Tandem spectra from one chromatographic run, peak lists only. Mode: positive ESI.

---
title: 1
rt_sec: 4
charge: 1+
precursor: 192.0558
mz_array: [87.044,87.092,105.963,107.960,123.965,128.019,149.014,151.029,151.950,152.033,153.027,167.024,169.040,170.006,170.973,171.038,179.035,192.056]
intensity_array: [6,4,6,19,9,6,14,100,7,5,16,9,58,7,4,8,10,4]

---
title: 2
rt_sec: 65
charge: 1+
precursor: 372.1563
mz_array: [66.038,70.065,84.081,86.097,89.060,99.125,227.085,231.758,302.112,354.870,372.156]
intensity_array: [5,9,8,7,11,6,6,6,9,5,100]

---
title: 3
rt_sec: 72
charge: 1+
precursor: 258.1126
mz_array: [84.960,122.060,123.044,144.041,170.056,199.051,216.951,255.746,258.112]
intensity_array: [7,9,5,5,12,4,14,4,100]

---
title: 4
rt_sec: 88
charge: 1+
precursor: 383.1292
mz_array: [90.977,116.862,138.991,221.013,222.017,223.029,224.033,225.027,232.231,232.243,235.280,239.024,241.040,243.037,264.055,305.045,365.432]
intensity_array: [2,1,1,13,2,100,12,20,1,1,1,3,6,1,3,1,1]

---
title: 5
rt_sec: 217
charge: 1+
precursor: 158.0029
mz_array: [55.935,72.937,78.997,90.948,90.977,95.085,97.008,106.992,107.950,111.969,113.964,125.003,128.951,131.974,135.946,135.982,146.962,153.956]
intensity_array: [20,12,21,7,38,5,34,100,6,6,31,84,38,12,17,16,8,5]

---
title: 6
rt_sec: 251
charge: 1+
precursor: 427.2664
mz_array: [73.059,81.070,85.065,86.096,91.891,95.085,107.086,109.101,149.096,280.125,318.007,427.266]
intensity_array: [3,7,4,4,6,5,6,4,5,4,4,100]

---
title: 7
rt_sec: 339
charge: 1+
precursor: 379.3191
mz_array: [67.083,69.070,86.997,89.060,90.977,95.086,106.951,107.967,109.101,119.086,121.033,133.086,133.101,184.129,222.799,292.122,379.318]
intensity_array: [4,5,5,9,12,12,5,7,6,5,5,5,8,5,6,5,100]

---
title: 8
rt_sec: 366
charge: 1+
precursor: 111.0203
mz_array: [58.066,69.045,69.070,70.065,72.937,77.999,78.999,79.018,87.004,88.004,89.002,90.948,91.891,96.009,97.009,98.007,98.961,108.958]
intensity_array: [4,1,2,2,3,21,3,1,100,81,33,3,2,8,27,13,1,1]

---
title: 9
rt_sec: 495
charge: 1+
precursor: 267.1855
mz_array: [57.070,60.045,69.070,80.948,83.086,90.977,97.101,132.987,158.964,166.065,183.092,184.099,185.108,200.863,211.123,226.253,253.170,267.185]
intensity_array: [2,2,4,2,2,100,3,2,28,7,15,3,2,3,6,3,2,34]

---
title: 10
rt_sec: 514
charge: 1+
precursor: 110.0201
mz_array: [56.965,72.937,77.001,77.999,79.018,86.006,87.004,88.004,90.948,96.009,97.010,105.003]
intensity_array: [1,4,1,32,1,3,100,11,3,5,3,1]

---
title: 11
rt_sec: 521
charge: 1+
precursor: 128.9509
mz_array: [77.001,77.999,84.081,86.006,87.004,88.953,96.009,97.008,100.024,110.020,111.968,113.964]
intensity_array: [2,30,1,7,100,3,6,2,1,1,5,54]

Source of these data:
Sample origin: Homo sapiens
MS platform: Q Exactive
Study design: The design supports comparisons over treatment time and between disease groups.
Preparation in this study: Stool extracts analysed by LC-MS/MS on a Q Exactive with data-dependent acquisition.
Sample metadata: clinical group: ulcerative colitis; time: week 14; material: feces
Dataset: Untargeted Metabolomics Samples UCSD
Keywords: untargeted metabolomics, LCMS
